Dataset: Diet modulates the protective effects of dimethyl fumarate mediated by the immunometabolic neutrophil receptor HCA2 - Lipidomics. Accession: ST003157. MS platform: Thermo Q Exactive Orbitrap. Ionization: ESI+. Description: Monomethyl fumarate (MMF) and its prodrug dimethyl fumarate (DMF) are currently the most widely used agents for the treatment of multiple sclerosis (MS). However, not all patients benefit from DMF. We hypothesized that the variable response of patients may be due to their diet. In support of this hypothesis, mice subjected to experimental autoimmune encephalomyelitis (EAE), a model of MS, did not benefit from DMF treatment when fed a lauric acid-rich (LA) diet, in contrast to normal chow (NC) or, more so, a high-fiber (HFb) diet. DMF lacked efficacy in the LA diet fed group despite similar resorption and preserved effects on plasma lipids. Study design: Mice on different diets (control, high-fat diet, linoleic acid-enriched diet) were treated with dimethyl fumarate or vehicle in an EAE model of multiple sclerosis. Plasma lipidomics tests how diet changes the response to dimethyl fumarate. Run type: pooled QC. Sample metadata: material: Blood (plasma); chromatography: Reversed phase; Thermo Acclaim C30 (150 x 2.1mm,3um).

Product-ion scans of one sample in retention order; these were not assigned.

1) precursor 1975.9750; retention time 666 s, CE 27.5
• 146.9821  105
• 184.0738  1000
• 198.0894  65
• 603.5374  86
• 625.5181  276
• 626.5223  49
• 749.5134  229
• 786.6051  57
• 808.5864  281

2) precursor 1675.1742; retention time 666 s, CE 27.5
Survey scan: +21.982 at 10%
• 125.0002  33
• 184.0739  1000
• 185.0774  56

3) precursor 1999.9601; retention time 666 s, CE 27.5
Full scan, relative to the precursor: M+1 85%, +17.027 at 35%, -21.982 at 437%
• 146.9820  578
• 149.2861  70
• 152.4859  64
• 184.0739  243
• 198.0897  177
• 222.5742  74
• 268.6958  84
• 272.5074  91
• 328.4362  79
• 506.3607  111
• 603.5391  248
• 625.5175  1000
• 626.5226  255
• 649.5226  370
• 650.5184  108
• 714.5900  96
• 730.5837  93
• 749.5114  690
• 750.5164  207
• 763.3594  106
• 773.5125  156
• 808.5818  523
• 809.5835  258
• 817.2609  101
• 832.5861  178

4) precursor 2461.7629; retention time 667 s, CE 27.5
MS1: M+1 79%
• 184.0739  1000
• 666.9971  32
• 786.6063  133
• 951.6972  35
• 1829.1700  40

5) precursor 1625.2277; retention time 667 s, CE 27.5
• 132.7014  42
• 144.2399  39
• 149.5119  45
• 176.8393  41
• 184.0739  1000
• 185.0769  99
• 222.5300  45
• 391.3669  53
• 688.6619  68
• 1135.5895  72
• 1271.5725  70

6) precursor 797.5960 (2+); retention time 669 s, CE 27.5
• 184.0738  1000
• 185.0771  111
• 502.3311  32
• 628.5457  32

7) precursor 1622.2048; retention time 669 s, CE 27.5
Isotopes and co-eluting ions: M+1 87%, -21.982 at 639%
• 184.0738  1000
• 185.0771  34
• 627.6216  34
• 696.8699  32
• 819.0588  33
• 836.6013  35
• 891.1623  36
• 1434.0490  34

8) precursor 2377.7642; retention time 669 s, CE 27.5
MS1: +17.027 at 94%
• 168.0616  47
• 170.2363  53
• 181.8518  47
• 184.0739  1000
• 195.5166  52
• 198.0891  278
• 291.2782  57
• 295.3934  59
• 362.1743  68
• 429.2761  70
• 475.0370  82
• 502.3322  476
• 506.3642  201
• 603.5425  141
• 619.0072  74
• 625.5181  179
• 684.3492  75
• 749.5085  115
• 786.6118  85
• 805.5775  125
• 808.5856  167
• 824.5498  100
• 1198.3722  242
• 1198.8761  132
• 1199.3972  95
• 1296.1847  83
• 1849.9249  91

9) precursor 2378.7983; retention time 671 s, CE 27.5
• 184.0739  1000
• 185.0782  47
• 198.0891  247
• 228.7134  30
• 299.7785  35
• 304.8594  35
• 342.9379  43
• 348.1088  35
• 348.2852  36
• 386.4085  43
• 502.3314  314
• 503.3387  98
• 506.3621  221
• 507.3676  76
• 603.5385  212
• 611.4435  47
• 625.5157  271
• 626.5255  77
• 663.9452  54
• 664.2730  40
• 749.5061  248
• 750.5099  68
• 787.6138  68
• 805.5866  110
• 806.0815  99
• 806.5890  86
• 808.5862  224
• 809.5875  76
• 824.5580  76
• 948.5272  55
• 1108.8246  81
• 1198.3865  79
• 1198.8790  135
• 1199.3717  126
• 1592.1830  60

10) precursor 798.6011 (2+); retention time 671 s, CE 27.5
• 125.0001  36
• 184.0739  1000

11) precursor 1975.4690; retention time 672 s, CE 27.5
• 146.9816  214
• 184.0738  1000
• 193.8934  37
• 289.2998  48
• 467.9636  52
• 487.4145  55
• 507.1359  76
• 507.2121  56
• 551.8430  63
• 553.6818  51
• 603.5365  119
• 625.5212  396
• 626.5200  79
• 749.5192  238
• 786.6026  108
• 808.5907  309
• 826.4849  68
• 1316.0886  78
• 1482.7128  84
• 1488.4994  64
• 1597.4507  80
• 1913.5178  92

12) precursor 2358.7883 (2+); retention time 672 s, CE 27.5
• 786.6027  1000
• 787.6078  225
• 800.6157  37
• 1572.2026  278
• 1573.2021  138

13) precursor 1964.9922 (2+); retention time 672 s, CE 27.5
• 786.6028  1000
• 787.6064  348
• 788.6105  47
• 800.6169  55
• 1572.1987  217
• 1573.2034  154
• 1574.2096  50

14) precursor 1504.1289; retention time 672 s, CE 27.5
• 141.5648  33
• 184.0740  1000
• 186.7584  32
• 262.8223  35
• 279.3228  34
• 298.7241  36
• 706.2723  37
• 1147.5469  46
• 1475.1281  46

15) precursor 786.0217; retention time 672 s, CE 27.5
• 86.0966  36
• 184.0739  1000

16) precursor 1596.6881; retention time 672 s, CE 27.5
• 146.9821  90
• 184.0738  1000
• 625.5175  75
• 626.5212  95
• 627.5243  42
• 749.5104  32
• 750.5148  46
• 809.5892  42
• 810.5974  45

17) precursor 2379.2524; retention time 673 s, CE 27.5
• 184.0739  1000
• 185.0767  55
• 198.0894  269
• 221.4317  30
• 261.8409  35
• 323.6136  35
• 464.8367  42
• 502.3311  284
• 503.3325  93
• 506.3642  175
• 507.3705  59
• 603.5385  196
• 604.5452  88
• 625.5186  456
• 626.5236  105
• 679.9401  48
• 749.5115  344
• 750.5146  68
• 765.4778  53
• 786.6102  60
• 805.5801  87
• 806.0786  143
• 808.5847  356
• 809.5889  113
• 824.5498  68
• 1198.3715  89
• 1198.8873  154
• 1199.3693  109
• 1199.8702  52
• 1344.1520  62
• 1978.0760  57

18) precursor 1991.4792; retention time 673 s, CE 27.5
• 146.9821  148
• 184.0739  1000
• 185.0770  76
• 198.0895  63
• 603.5347  59
• 604.5421  72
• 625.5182  215
• 626.5261  166
• 627.5251  91
• 749.5115  104
• 750.5188  95
• 751.5201  64
• 752.5165  36
• 808.5872  114
• 809.5862  118
• 810.5900  54
• 1179.4487  34

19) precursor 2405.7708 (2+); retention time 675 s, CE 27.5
• 330.3138  73
• 502.3355  69
• 603.5435  84
• 625.5195  575
• 626.5233  257
• 649.5222  202
• 651.5466  74
• 749.5121  562
• 750.5156  262
• 773.5154  153
• 808.5862  1000
• 809.5906  460
• 810.5875  184
• 832.5931  152
• 864.4321  70
• 1052.7891  67
• 2384.7893  94

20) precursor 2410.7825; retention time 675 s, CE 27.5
• 171.3307  102
• 184.0740  868
• 198.0897  191
• 212.0800  124
• 238.4437  118
• 265.6288  182
• 280.2522  125
• 507.3010  251
• 507.6655  148
• 522.0229  197
• 603.5327  288
• 625.5174  1000
• 626.5219  291
• 749.5138  533
• 750.5173  263
• 782.1873  176
• 808.5917  801
• 809.5901  466
• 858.9270  231
• 1033.8667  178
• 1416.4503  217
• 1883.6243  251

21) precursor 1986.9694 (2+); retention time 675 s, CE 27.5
• 603.5361  141
• 604.5399  39
• 625.5181  710
• 626.5213  200
• 749.5113  592
• 750.5142  174
• 800.6179  33
• 808.5844  1000
• 809.5876  324
• 810.5906  40
• 1594.1813  73
• 1595.1824  42

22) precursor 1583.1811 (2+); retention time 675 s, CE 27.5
• 502.3312  168
• 506.3651  49
• 507.3695  30
• 603.5364  187
• 604.5437  39
• 625.5182  864
• 626.5214  190
• 749.5107  668
• 750.5145  169
• 786.6019  481
• 787.6031  109
• 800.6244  42
• 808.5837  1000
• 809.5860  265
• 1190.3872  35
• 1190.8920  33
• 1572.2032  74
• 1573.1962  49
• 1594.1709  49

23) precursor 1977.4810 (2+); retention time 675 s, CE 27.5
• 502.3301  42
• 603.5359  136
• 604.5402  53
• 625.5179  645
• 626.5219  256
• 627.5309  46
• 749.5115  610
• 750.5141  279
• 751.5245  51
• 786.6025  455
• 787.6065  185
• 788.6046  35
• 800.6191  72
• 808.5843  1000
• 809.5881  482
• 810.5905  103
• 1572.2051  69
• 1573.2019  65
• 1594.1912  73
• 1595.1842  85
• 1596.1943  35

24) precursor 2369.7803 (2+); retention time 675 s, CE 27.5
• 603.5377  79
• 604.5464  35
• 625.5179  454
• 626.5237  160
• 749.5117  521
• 750.5145  167
• 751.5162  31
• 786.6008  303
• 787.6104  120
• 800.6198  47
• 808.5846  1000
• 809.5888  348
• 810.5959  48
• 1572.1809  70
• 1573.1936  50
• 1594.1907  121
• 1595.1820  76
• 1596.1829  34

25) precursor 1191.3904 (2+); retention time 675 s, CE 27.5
• 184.0737  1000
• 185.0771  53
• 502.3292  47
• 603.5345  69
• 604.5424  31
• 625.5195  268
• 626.5219  143
• 729.0189  37
• 749.5124  120
• 750.5183  84
• 786.6057  86
• 787.6063  67
• 808.5855  160
• 809.5876  117
• 810.5884  51
• 1385.7488  37
• 1772.7758  37
• 2184.4805  46

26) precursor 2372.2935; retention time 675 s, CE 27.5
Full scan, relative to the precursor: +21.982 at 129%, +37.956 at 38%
• 184.0738  1000
• 185.0774  65
• 198.0894  60
• 603.5361  69
• 604.5425  33
• 625.5181  307
• 626.5228  130
• 627.5253  39
• 749.5107  167
• 750.5182  78
• 786.5997  56
• 787.6025  51
• 808.5848  250
• 809.5872  144

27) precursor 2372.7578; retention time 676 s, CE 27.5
• 184.0738  1000
• 185.0774  81
• 198.0895  54
• 603.5377  84
• 604.5413  36
• 625.5182  335
• 626.5213  146
• 749.5116  191
• 750.5201  86
• 786.6053  71
• 787.6095  38
• 808.5851  257
• 809.5895  151
• 810.5938  45

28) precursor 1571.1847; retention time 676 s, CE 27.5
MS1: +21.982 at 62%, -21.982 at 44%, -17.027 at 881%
• 184.0737  1000
• 786.6014  39

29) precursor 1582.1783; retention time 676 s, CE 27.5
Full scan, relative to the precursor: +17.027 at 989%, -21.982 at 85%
• 125.0000  37
• 146.9822  211
• 152.6793  32
• 162.2355  33
• 166.1340  32
• 184.0737  1000
• 185.0768  66
• 198.0894  44
• 324.7264  46
• 599.5119  46
• 603.5385  91
• 625.5151  203
• 626.5235  73
• 676.4116  62
• 749.5198  119
• 753.5945  48
• 808.5913  68
• 827.2303  52

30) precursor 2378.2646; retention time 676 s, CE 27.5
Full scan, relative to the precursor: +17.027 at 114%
• 184.0738  1000
• 185.0780  54
• 194.1883  50
• 198.0891  227
• 211.4349  53
• 235.9030  63
• 273.7333  86
• 406.2281  69
• 502.3301  221
• 506.3604  141
• 603.5376  199
• 615.9406  96
• 625.5209  307
• 626.5236  133
• 628.5455  85
• 749.5120  238
• 750.5201  122
• 805.5749  113
• 806.0782  143
• 808.5793  324
• 809.5835  117
• 1198.3829  116
• 1198.8618  135
• 1549.8258  97
